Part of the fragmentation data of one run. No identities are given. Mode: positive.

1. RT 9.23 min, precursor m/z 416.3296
       m/z intensidad
=====================
  100.1108        100
  354.2752         69
  297.7334         63
  407.3270         52
  234.1836         45
  416.3332         37
  235.1809         31
  340.2594         30
  119.0847         29
  407.8286         28
  298.2351         24
  354.7773         19
  224.1651         14
  210.1490         11
  355.2788          8
  408.3295          8
  227.1756          7
  219.1127          7
  101.1142          7
  157.1372          7
  241.1911          6
  156.1012          6

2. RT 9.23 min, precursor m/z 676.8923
       m/z intensidad
=====================
  133.0853        100
  370.2337        100
  253.1548         75
  177.1122         50
  102.0664         44
  483.3181         43
  271.1653         43
  124.0800         37
  146.0931         33
  342.2382         30
  155.0984         22
  371.2368         20
  577.3372         20
  117.0902         19
   99.0793         18
  144.0761         17
  221.1385         17
  166.0897         17
  168.1076         15
  157.1216         14
  143.1170         12
  484.3207         12

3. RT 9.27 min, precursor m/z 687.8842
       m/z intensidad
=====================
  133.0851        100
  177.1121         53
  124.0798         46
  102.0664         42
  146.0930         29
  144.0761         21
  117.0900         20
   99.0793         19
  155.0989         19
  166.0899         17
  221.1386         17
  168.1070         15
  157.1223         13
  199.1252         12
  188.1035         12
  210.1163         11
  131.0695          9
  232.1288          8
  243.1515          8
  370.2333          8
  190.1195          8
  265.1643          7

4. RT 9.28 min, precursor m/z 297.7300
       m/z intensidad
=====================
  105.0321        100
  179.0859         35
  207.0807         14
  178.0786          9
  106.0352          7
  180.0899          6

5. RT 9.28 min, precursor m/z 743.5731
       m/z intensidad
=====================
  133.0853        100
  177.1126         50
  124.0795         47
  102.0663         44
  368.2910         35
  100.1109         32
  144.0760         30
  146.0931         29
  166.0899         23
  117.0900         22
   99.0792         21
  188.1029         17
  221.1398         15
  168.1073         14
  155.0985         14
  224.1643         13
  495.3911         12
  157.1217         12
  210.1159         11
  115.0746         10
  113.0589          9
  369.2947          8

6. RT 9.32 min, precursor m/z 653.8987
       m/z intensidad
=====================
  133.0852        100
  102.0661         50
  177.1122         50
  124.0798         49
  146.0933         35
  342.2026         34
  117.0900         31
  155.0982         21
  144.0765         21
  221.1387         18
  166.0901         17
  225.1234         17
  455.2861         17
  168.1066         16
  199.1253         15
  243.1342         14
  188.1032         14
  190.1201         12
   99.0793         11
  210.1163         10
  265.1656          9
  232.1292          9

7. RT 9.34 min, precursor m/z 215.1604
       m/z intensidad
=====================
  191.0855        100
  190.0793         46
  115.0525         35
  192.0941         33
  162.9797         26
  167.0722         26
  120.0432         25
  121.0773         22
  189.0690         22
  179.0813         19
   98.0599         18
  128.0615         18
  154.0011         18
  176.0004         18
  183.1470         18
  105.0305         17
  141.9817         17
  103.0045         17
  132.9713         17
  114.0371         16
  146.0597         16
  154.9894         16

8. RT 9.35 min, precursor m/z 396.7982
       m/z intensidad
=====================
  393.3116        100
  326.2441         93
  220.1677         79
  321.1101         75
  340.2591         75
  276.7080         71
  165.1022         61
  394.3159         61
  213.1584         44
  142.0852         40
  393.8131         40
  150.0582         36
  277.2124         35
   95.0847         31
  210.1220         31
  340.7621         26
  283.7178         26
  196.1301         26
  298.2724         24
  151.0862         21
  100.1111         20
  333.2553         20

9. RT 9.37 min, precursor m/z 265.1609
       m/z intensidad
=====================
  252.2691        100
   95.0832         83
  109.0990         71
  191.0850         51
   97.9692         43
  221.0920         33
  110.9733         32
  203.0851         32
  181.1541         25
  220.0907         22
  152.0696         21
  257.2002         19
  229.0976         18
   96.0804         18
  169.0424         16
  193.1016         16
  202.0794         16
  115.0534         16
  104.0504         15
  115.9647         15
  121.0661         15
  144.0778         15

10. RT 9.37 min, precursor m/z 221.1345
       m/z intensidad
=====================
  191.0854        100
  190.0771         28
  192.0917         23
  134.9560         12
  189.0687         10
  138.9615          8
  165.0680          8
  161.1299          6
  118.0379          6
  121.0270          6
  172.9879          6
  129.1030          6
   98.0037          6
  150.9826          6
  135.0696          5
  177.1361          5
  111.0436          5
  119.0488          5
  137.0537          5
  152.9523          5
  157.0923          5
  115.0541          5

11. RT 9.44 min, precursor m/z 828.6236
       m/z intensidad
=====================
  356.2188        100
  340.2592         77
  326.2439         76
  453.3427         66
  469.3011         50
  129.1013         49
  328.2237         48
  239.1387         47
  159.0919         45
  133.0844         44
  329.1821         35
  200.1279         34
  172.1331         29
  182.1174         28
  245.1853         28
  124.0797         28
  210.1489         27
  561.3500         26
  341.2619         24
  388.1659         23
  580.4443         21
  100.1105         20

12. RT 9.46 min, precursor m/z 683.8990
       m/z intensidad
=====================
  683.8953        100
  679.8836         33
  680.3857         25
  133.0852         21
  680.8859         14
  124.0797         12
  102.0664         11
  660.8807         10
  253.1544         10
  129.1015          8
  661.3810          8
  177.1122          8
  356.2179          8
  239.1391          7
  182.1179          7
  370.2342          7
  200.1277          7
  146.0931          6
  681.3894          5
  117.0894          5
  328.2232          5
  172.1327          5

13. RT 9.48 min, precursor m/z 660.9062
       m/z intensidad
=====================
  356.2179        100
  469.3020         60
  328.2229         39
  133.0852         34
  561.3505         23
  129.1017         22
  239.1391         21
  200.1281         19
  124.0797         17
  357.2213         17
  177.1123         16
  561.8521         15
  470.3045         15
  102.0661         13
  172.1334         12
  146.0932         12
  257.1501         11
  329.1824         11
  660.9100         10
  651.9060          8
  582.3851          7
  182.1175          7

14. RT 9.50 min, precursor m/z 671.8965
       m/z intensidad
=====================
  133.0852        100
  177.1121         53
  124.0798         49
  102.0662         43
  146.0934         36
  671.9000         24
  221.1387         23
  117.0899         22
  168.1068         19
   99.0792         18
  356.2184         18
  155.0984         17
  166.0897         16
  157.1221         16
  144.0765         15
  199.1258         13
  188.1034         11
  115.0742         11
  469.3028         10
  572.3416         10
  210.1167         10
  200.1286          8

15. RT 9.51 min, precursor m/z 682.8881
       m/z intensidad
=====================
  133.0852        100
  177.1124         48
  682.8929         46
  102.0664         42
  124.0798         42
  146.0933         37
  679.8846         33
  384.2496         27
  680.3856         27
  117.0900         23
  370.2336         21
  155.0985         21
  267.1700         20
   99.0792         20
  221.1387         19
  168.1070         16
  253.1551         15
  157.1223         14
  497.3340         13
  144.0761         13
  166.0900         13
  680.8865         12

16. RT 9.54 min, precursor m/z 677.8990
       m/z intensidad
=====================
  133.0852        100
  177.1121         56
  124.0802         49
  102.0664         40
  146.0934         30
  117.0900         25
  220.0883         24
  155.0990         21
  221.1386         20
  370.2325         19
  442.1565         18
  157.1221         18
  356.2184         16
   99.0796         16
  144.0761         15
  168.1077         15
  263.1072         13
  166.0903         13
  190.1199         12
  253.1556         12
  448.1299         12
  188.1037         10

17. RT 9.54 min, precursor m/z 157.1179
       m/z intensidad
=====================
  115.0537        100
  155.0595         83
  116.0601         50
  127.0528         45
  144.0566         38
  126.0460         16
  128.0628         12
  145.0609         11
  129.0672          8
  105.0431          6
  103.0535          5

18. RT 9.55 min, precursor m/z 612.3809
       m/z intensidad
=====================
  133.0853        100
  177.1125         54
  124.0803         52
  102.0664         49
  381.0431         45
  280.1091         34
  356.2185         32
  129.1016         30
  155.0984         29
  146.0934         28
  117.0895         25
  189.0552         25
  221.1392         23
  469.3035         19
  399.0543         19
  166.0885         16
  144.0757         14
  243.1823         14
  610.4893         13
  382.0451         13
  328.2242         13
  335.7468         13

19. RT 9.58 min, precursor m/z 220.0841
       m/z intensidad
=====================
  191.0856        100
  192.0920         37
  189.0700         13
  190.0773         11
  165.0699          9
  193.0961          5

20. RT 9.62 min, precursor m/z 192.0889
       m/z intensidad
=====================
  192.0919        100
  189.0699         79
  190.0766         52
  165.0701         48
  115.0534          9
  166.0734          6
  164.0619          4
  152.0626          3
  188.0619          3
  163.0867          3

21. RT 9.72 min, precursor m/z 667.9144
       m/z intensidad
=====================
  133.0852        100
  177.1122         50
  124.0797         46
  102.0663         44
  146.0930         33
  370.2332         24
  117.0900         22
  221.1381         19
  144.0765         18
  155.0986         17
  166.0902         16
   99.0792         16
  168.1069         14
  199.1247         14
  157.1220         14
  483.3165         13
  253.1544         12
  188.1034         10
  115.0743          8
  190.1193          8
  131.0695          8
  271.1661          7

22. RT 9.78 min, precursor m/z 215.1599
       m/z intensidad
=====================
  191.0856        100
  192.0916         24
  189.0694         24
  165.0707         21
  190.0801         17
  127.0885          9
  204.0886          7
  134.9540          6
  199.0810          5
  159.0142          5
  135.9863          5
  168.1111          5
  142.0454          4
  131.9736          4
  165.1162          4
  191.1385          4

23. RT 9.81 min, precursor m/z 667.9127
       m/z intensidad
=====================
  133.0852        100
  370.2336         92
  177.1119         55
  124.0798         54
  102.0662         51
  483.3167         45
  146.0932         37
  342.2390         34
  117.0901         34
  253.1541         26
  221.1385         22
  129.1013         22
  561.3494         22
  155.0989         21
  166.0906         20
  144.0764         19
  371.2369         18
  214.1436         18
  168.1067         18
  484.3202         16
  199.1257         13
  271.1646         12

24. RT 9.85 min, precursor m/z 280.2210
       m/z intensidad
=====================
  220.0884        100
  192.0930         87
  191.0854         63
  203.0853         27
  221.0914         21
  202.0774         20
  205.1001         16
  193.0967         15
  204.0923         14
  219.0811          8
  115.0532          7
  190.0776          6
  235.1122          6
  280.2235          6
  105.0333          5
  142.0408          4
  155.0599          4
  189.0704          4

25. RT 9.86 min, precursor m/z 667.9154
       m/z intensidad
=====================
  133.0853        100
  102.0663         56
  124.0797         53
  177.1121         52
  146.0932         36
  155.0985         23
  117.0899         21
  221.1382         21
  356.2180         17
  370.2336         15
  144.0762         14
  168.1069         14
  199.1253         13
  166.0897         13
  188.1033         11
  469.3029         10
  328.2229          9
  190.1192          9
  265.1645          8
  129.1023          8
  483.3176          8
  240.2317          8

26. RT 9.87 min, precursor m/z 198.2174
       m/z intensidad
=====================
   97.0995        100
  107.0097         37
  169.1321         34
  128.9510         33
  124.1117         32
  141.9691         31
  192.0943         30
  122.0272         29
  100.0747         28
  115.0535         28
  126.0444         28
  136.0471         28
  114.0455         28
  127.9772         27
  144.0831         27
  160.0240         27
   98.0581         26
  131.9736         26
  191.0824         26
  123.0913         25
  139.0342         25
  196.1205         25

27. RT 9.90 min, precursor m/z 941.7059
       m/z intensidad
=====================
  340.2596        100
  453.3434         54
  326.2437         49
  566.4277         23
  133.0846         22
  100.1103         19
  439.3291         18
  341.2629         16
  210.1487         15
  454.3449         14
  227.1751         13
  693.5263          9
  146.0934          9
  567.4306          9
  213.1603          9
  196.1328          8
  327.2464          8
  102.0661          8
  124.0797          8
  177.1113          7
  117.0894          5
  224.1648          5

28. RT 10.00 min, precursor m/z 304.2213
       m/z intensidad
=====================
  245.1179        100
  215.1072         93
  275.1294         79
  236.1086         38
  207.0905         31
  234.1123         31
  222.1171         29
  227.1066         25
  105.0674         24
  223.1171         23
  201.0910         23
  216.1136         22
  134.9602         21
  224.1139         20
  220.0870         19
  243.1261         19
  149.1436         18
  202.0988         17
  254.1230         16
  208.0986         15
  153.1042         14
  146.9995         14

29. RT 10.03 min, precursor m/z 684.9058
       m/z intensidad
=====================
  133.0851        100
  124.0797         56
  177.1120         52
  370.2338         45
  102.0662         45
  253.1547         34
  146.0933         31
  117.0900         24
  155.0986         21
  271.1653         20
  483.3174         18
  221.1385         18
  168.1065         14
  144.0758         14
   99.0793         13
  166.0894         13
  342.2386         12
  199.1252         11
  188.1033         11
  371.2364         10
  210.1159         10
  585.3511         10

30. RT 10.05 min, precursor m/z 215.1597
       m/z intensidad
=====================
  191.0850        100
  192.0947         22
  165.0699         17
  189.0713         17
  211.1432         17
  152.0596         16
  115.0527         15
  154.0732         14
  134.9570         12
  128.0629         11
  141.0687         10
  201.0661         10
  112.0764         10
  100.9998          9
  190.0858          8
   95.0822          8
  116.9859          8
  144.0526          8
  183.1485          8
  122.0816          8
  170.0806          8
  186.0305          8

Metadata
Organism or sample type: Photorhabdus or Xenorhabdus
Instrument: impact
Preparation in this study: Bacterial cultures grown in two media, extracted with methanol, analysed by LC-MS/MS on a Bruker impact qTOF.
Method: Bruker impact qTOF LC-MS/MS
Material: bacterial culture extract
Extract: methanol
Title: PhotoXeno Thai screen
